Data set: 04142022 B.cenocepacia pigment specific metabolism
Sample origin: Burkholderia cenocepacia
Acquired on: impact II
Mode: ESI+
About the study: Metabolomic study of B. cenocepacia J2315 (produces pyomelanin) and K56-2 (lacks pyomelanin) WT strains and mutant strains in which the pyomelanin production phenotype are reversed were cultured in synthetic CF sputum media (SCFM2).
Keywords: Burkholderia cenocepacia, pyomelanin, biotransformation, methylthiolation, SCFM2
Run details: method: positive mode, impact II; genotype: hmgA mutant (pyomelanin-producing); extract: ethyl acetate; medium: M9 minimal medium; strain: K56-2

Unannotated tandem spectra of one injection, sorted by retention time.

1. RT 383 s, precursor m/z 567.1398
123.0669 5
243.9674 40
244.9717 7
258.9909 8
261.9799 4
277.0019 57
278.0068 6
278.9984 5
291.1453 100
292.1479 14
567.1384 51

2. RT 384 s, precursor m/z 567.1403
123.0667 5
243.9676 43
244.9720 8
258.9907 10
261.9782 6
277.0016 68
278.0067 9
278.9996 6
291.1451 100
292.1480 14
567.1385 51

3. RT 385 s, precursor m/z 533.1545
181.0863 35
245.0298 5
291.1454 12
301.0217 7
315.0367 33
318.0244 6
413.1284 7
457.0980 7
515.1545 8
518.1279 17
533.1519 100

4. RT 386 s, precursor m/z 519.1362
181.0856 14
232.0963 5
303.0363 6
315.0367 22
316.0398 3
318.0240 10
333.0485 5
379.1217 3
393.1566 4
411.1108 3
421.1504 6
425.1283 9
426.1313 3
427.1419 2
438.0989 2
438.1342 5
439.1052 5
439.1395 4
443.0852 4
453.1225 40
454.1257 12
455.1286 3
471.1172 3
473.1313 4
486.1004 2
501.1249 11
502.1284 3
519.1354 100

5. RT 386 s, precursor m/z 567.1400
123.0664 5
243.9683 37
244.9712 5
258.9916 7
261.9786 5
277.0020 57
278.0047 7
278.9982 6
291.1450 100
292.1483 14
567.1387 52

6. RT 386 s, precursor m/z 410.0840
263.0174 17
278.0415 100
279.0446 12
280.0382 5
410.0820 8

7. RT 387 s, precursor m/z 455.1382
224.0487 2
250.0508 1
274.0515 2
287.0596 7
288.0654 3
289.0738 1
365.1064 1
379.0863 1
393.1010 5
394.1089 19
395.1126 5
397.0967 8
398.0988 2
409.0966 13
410.0686 2
410.1002 4
411.1116 5
421.0965 10
422.1008 3
423.1075 2
425.0916 33
426.0950 9
427.0936 2
439.1070 25
440.1123 11
441.1142 2
455.1378 100

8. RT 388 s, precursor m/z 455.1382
224.0493 2
250.0517 2
274.0522 2
287.0601 8
288.0660 3
289.0759 1
365.1061 2
379.0863 1
393.1016 4
394.1091 19
395.1125 4
396.0924 2
397.0962 9
398.0991 2
409.0963 13
410.0695 1
410.1004 4
411.1115 5
421.0965 10
422.1020 3
423.1095 1
425.0916 34
426.0954 8
427.0924 2
439.1072 24
440.1120 11
441.1149 2
455.1383 100

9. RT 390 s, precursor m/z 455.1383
207.0212 1
224.0484 3
250.0525 2
274.0511 2
287.0594 8
288.0655 4
289.0736 2
365.1057 2
366.1141 2
393.1015 4
394.1090 20
395.1115 4
396.0946 2
397.0963 9
398.1004 2
409.0970 15
410.0998 5
411.1105 6
421.0967 10
422.1007 4
423.1039 2
425.0913 34
426.0951 9
427.0917 2
439.1071 26
440.1122 11
441.1173 3
455.1378 100

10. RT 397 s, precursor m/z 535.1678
123.0659 7
183.0469 37
211.0423 7
230.0067 4
245.0299 43
246.0336 4
291.1451 100
292.1481 16
533.1509 8
535.1677 16

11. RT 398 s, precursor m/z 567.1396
123.0661 6
243.9680 42
244.9720 7
258.9911 9
261.9784 7
277.0019 65
278.0048 7
278.9978 8
291.1449 100
292.1480 15
567.1383 50

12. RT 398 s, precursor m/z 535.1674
123.0667 6
181.0857 6
183.0475 37
184.0489 5
211.0422 5
230.0064 4
245.0297 45
246.0320 5
291.1455 100
292.1473 15
315.0361 5
457.0999 4
533.1522 21
535.1652 16

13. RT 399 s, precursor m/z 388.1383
123.0665 42
181.0859 4
230.1153 14
245.1027 16
257.1039 6
258.1108 4
259.1174 4
261.0980 26
262.1026 4
275.1141 20
276.1194 6
291.1452 100
292.1485 18
304.0997 5
388.1375 38

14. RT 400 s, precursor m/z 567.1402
123.0662 6
243.9678 38
244.9718 6
258.9913 9
261.9771 5
277.0019 63
278.0047 6
278.9998 5
291.1451 100
292.1486 15
567.1392 50

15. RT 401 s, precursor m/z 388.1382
123.0662 39
181.0860 5
230.1156 16
245.1028 12
257.1033 5
258.1102 4
261.0982 24
262.1017 4
275.1135 21
276.1187 6
291.1447 100
292.1479 16
304.0986 5
388.1378 29

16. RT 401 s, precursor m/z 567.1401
123.0660 5
243.9677 39
244.9720 5
258.9915 9
261.9788 5
277.0022 63
278.0051 7
278.9982 6
291.1448 100
292.1484 14
567.1393 51

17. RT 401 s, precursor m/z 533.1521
181.0858 15
182.0885 2
183.0477 2
201.0771 2
232.0971 7
238.0109 3
245.0299 4
267.0139 3
291.1456 8
315.0367 18
316.0376 4
318.0233 9
333.0489 2
393.1557 6
425.1289 6
437.1263 2
453.1223 14
454.1255 3
457.0999 19
458.1028 3
459.1148 5
470.1082 3
485.0938 14
486.1001 6
487.1037 3
518.1281 7
519.1318 2
533.1514 100

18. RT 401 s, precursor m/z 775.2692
181.0862 4
317.0531 10
470.1089 5
485.1309 100
486.1339 26
487.1301 10
775.2666 47

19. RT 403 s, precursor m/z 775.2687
317.0515 10
470.1081 5
485.1314 100
486.1335 24
487.1303 9
775.2675 46

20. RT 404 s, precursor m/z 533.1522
181.0853 15
232.0949 4
238.0098 3
291.1457 7
315.0364 18
316.0395 4
318.0241 8
333.0496 3
393.1562 4
425.1277 5
453.1226 14
457.1001 16
458.1028 4
459.1179 5
470.1080 4
485.0950 15
486.1018 6
518.1274 6
533.1511 100

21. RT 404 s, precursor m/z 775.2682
317.0530 9
470.1083 5
485.1310 100
486.1342 25
487.1288 10
775.2678 50

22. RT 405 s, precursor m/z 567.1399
123.0663 5
243.9680 42
244.9723 7
245.9643 4
258.9913 9
261.9786 6
277.0020 65
278.0048 8
278.9985 6
291.1451 100
292.1479 15
567.1395 46

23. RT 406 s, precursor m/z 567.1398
123.0663 5
243.9679 41
244.9723 7
258.9914 8
261.9787 6
277.0021 64
278.0049 8
278.9983 6
291.1451 100
292.1479 15
567.1395 46

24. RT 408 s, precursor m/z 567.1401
123.0664 4
243.9676 38
244.9718 6
245.9642 4
258.9913 8
261.9786 6
277.0018 64
278.0047 7
278.9983 5
291.1446 100
292.1476 14
567.1392 50

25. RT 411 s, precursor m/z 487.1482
169.0323 8
197.0264 2
393.1374 10
409.1309 2
411.0920 5
426.1187 3
429.1046 4
453.1052 4
457.1001 29
458.1029 8
459.1010 3
471.1152 10
472.1229 13
487.1469 100

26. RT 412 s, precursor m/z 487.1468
169.0318 5
393.1381 15
394.1400 4
409.1328 3
411.0938 5
425.1141 3
426.1181 4
429.1041 5
441.1050 3
442.0766 3
443.1187 3
453.1046 4
454.1132 2
457.0996 39
458.1045 10
459.0992 3
471.1157 14
472.1212 16
473.1240 5
487.1465 100

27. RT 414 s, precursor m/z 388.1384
123.0664 34
230.1158 11
245.1040 12
259.1180 5
261.0979 17
275.1146 16
291.1452 100
292.1477 16
304.0983 6
388.1375 34

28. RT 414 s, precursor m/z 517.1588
181.0858 62
182.0885 5
232.0966 10
254.0421 10
302.0292 13
317.0529 100
318.0558 16
319.0475 5
517.1586 96

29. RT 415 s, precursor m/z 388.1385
123.0666 34
181.0848 6
230.1166 12
245.1039 10
261.0977 18
275.1138 16
291.1454 100
292.1485 13
304.0983 5
388.1373 30

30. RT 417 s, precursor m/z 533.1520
181.0858 20
232.0974 8
238.0110 3
315.0372 16
318.0244 10
393.1548 6
425.1275 4
453.1229 12
454.1271 4
457.0997 16
458.1024 5
485.0961 15
486.1010 6
518.1300 7
533.1511 100

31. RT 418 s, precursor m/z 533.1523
181.0857 21
232.0970 8
238.0095 6
315.0373 21
318.0223 11
333.0491 4
393.1566 7
425.1296 7
453.1239 17
454.1244 5
457.1001 22
485.0952 15
486.1008 7
518.1293 8
533.1518 100

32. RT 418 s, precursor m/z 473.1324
379.1220 21
380.1275 5
395.1197 5
425.1268 12
439.0916 7
443.0828 17
457.0991 13
473.1302 100

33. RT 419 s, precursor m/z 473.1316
379.1226 35
380.1260 8
395.1152 6
407.1190 6
415.0913 7
425.1284 19
439.0885 6
443.0838 26
444.0888 5
457.1005 17
458.1038 7
473.1307 100

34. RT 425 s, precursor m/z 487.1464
393.1375 14
394.1403 3
409.1326 2
411.0941 5
425.1106 2
426.1173 5
429.1041 5
441.1041 3
442.0758 3
443.1195 3
453.1045 5
454.1095 2
457.0996 39
458.1024 10
459.0982 3
471.1150 14
472.1219 17
473.1237 4
487.1462 100

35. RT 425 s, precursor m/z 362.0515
315.0015 30
316.0036 6
330.0254 100
331.0281 18
332.0249 8
362.0508 8

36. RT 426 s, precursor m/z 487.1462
393.1375 14
394.1406 3
409.1323 3
411.0940 5
425.1101 2
426.1171 5
429.1046 6
441.1046 3
442.0761 3
443.1198 3
453.1046 6
454.1098 2
457.0995 41
458.1023 11
459.0982 4
471.1151 15
472.1221 19
473.1242 5
487.1470 100

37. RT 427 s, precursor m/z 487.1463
393.1378 14
394.1406 3
409.1325 2
411.0942 5
425.1109 2
426.1174 5
429.1047 5
441.1050 3
442.0765 3
443.1200 3
453.1047 6
454.1101 2
457.0996 41
458.1025 11
459.0986 4
471.1155 15
472.1222 19
473.1241 5
487.1472 100

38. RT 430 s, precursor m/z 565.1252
185.0094 7
231.0143 17
243.9678 10
259.1187 30
275.1137 27
277.0016 10
287.0373 12
290.1371 56
291.1438 31
359.1228 23
383.1173 8
399.1123 26
415.1436 51
416.1449 9
427.1068 11
441.1237 9
442.1305 13
443.1371 14
447.1158 18
457.0998 7
459.0816 12
461.1315 8
475.1106 100
476.1141 25
477.1112 7
489.1263 78
490.1300 21
565.1248 60

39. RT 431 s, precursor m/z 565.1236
231.0140 12
259.1187 8
275.1134 10
277.0027 4
287.0355 6
290.1367 15
291.1445 11
399.1140 5
415.1425 14
475.1097 28
476.1169 7
489.1267 28
490.1274 9
565.1234 100

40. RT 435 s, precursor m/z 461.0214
231.0142 7
287.0390 7
288.9980 10
291.0145 8
316.9931 12
317.9996 8
319.0091 8
322.9866 7
332.0167 9
333.0244 42
335.0050 9
337.0013 13
349.9720 12
350.9810 12
351.9876 8
352.9955 8
364.9977 35
366.0040 31
367.0105 11
383.0073 100
384.0103 20
385.0037 10
395.0074 23
396.0146 11
413.0181 58
414.0213 12
415.0157 8
461.0215 33

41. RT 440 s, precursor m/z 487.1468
231.0145 2
393.1379 15
394.1418 3
409.1328 3
411.0943 5
425.1123 3
426.1158 4
429.1049 6
441.1061 3
442.0786 3
443.1235 4
453.1033 5
457.1001 41
458.1044 11
459.0999 4
471.1161 13
472.1228 16
473.1259 5
487.1466 100

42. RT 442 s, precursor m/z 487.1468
231.0146 2
393.1378 13
394.1423 3
411.0946 5
426.1179 4
429.1047 5
442.0771 2
443.1179 3
453.1045 4
457.0998 35
458.1022 10
459.0978 3
471.1159 13
472.1226 15
473.1237 4
487.1467 100

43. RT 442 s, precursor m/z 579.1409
181.0852 35
232.0963 5
283.9977 5
347.0107 13
361.0237 10
515.0869 34
516.0907 11
547.1141 16
564.1178 13
579.1388 100

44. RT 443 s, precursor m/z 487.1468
231.0149 3
393.1379 15
394.1407 2
409.1335 2
411.0939 6
426.1165 5
429.1055 5
441.1068 3
442.0766 2
443.1206 2
453.1071 5
457.1002 38
458.1029 12
459.0984 4
471.1158 14
472.1230 14
473.1238 4
487.1469 100

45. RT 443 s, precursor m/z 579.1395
181.0862 33
230.0797 5
232.0967 5
283.9980 7
347.0097 12
361.0241 9
515.0885 33
516.0921 11
547.1141 21
548.1136 6
564.1165 7
579.1398 100

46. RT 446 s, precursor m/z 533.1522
245.0292 8
291.1449 12
371.1165 7
399.1469 16
425.1291 5
427.1424 41
428.1472 10
439.1100 6
439.1596 6
471.1328 30
472.1382 6
533.1509 100

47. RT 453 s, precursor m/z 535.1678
123.0659 8
197.0264 22
198.0339 12
199.0246 15
211.9945 5
214.9822 7
230.0063 29
245.0295 77
246.0327 8
291.1443 100
292.1475 15
533.1492 11
535.1662 51

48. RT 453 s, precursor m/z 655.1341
123.0662 4
181.0854 9
291.1446 17
292.1464 4
316.0396 4
363.0284 3
364.9959 8
453.1564 8
471.1167 3
486.1389 5
593.1155 4
608.1385 5
609.1323 6
653.1722 12
655.1344 100

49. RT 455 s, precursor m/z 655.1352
123.0665 7
181.0858 12
291.1442 37
292.1483 6
316.0417 6
331.0093 5
364.9991 11
453.1575 6
486.1371 9
609.1274 6
653.1707 13
655.1348 100

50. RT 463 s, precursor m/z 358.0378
284.0374 5
312.0322 100
313.0335 16
340.0269 14
358.0375 58

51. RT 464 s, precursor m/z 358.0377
284.0362 5
312.0321 100
313.0356 20
340.0270 13
358.0374 64
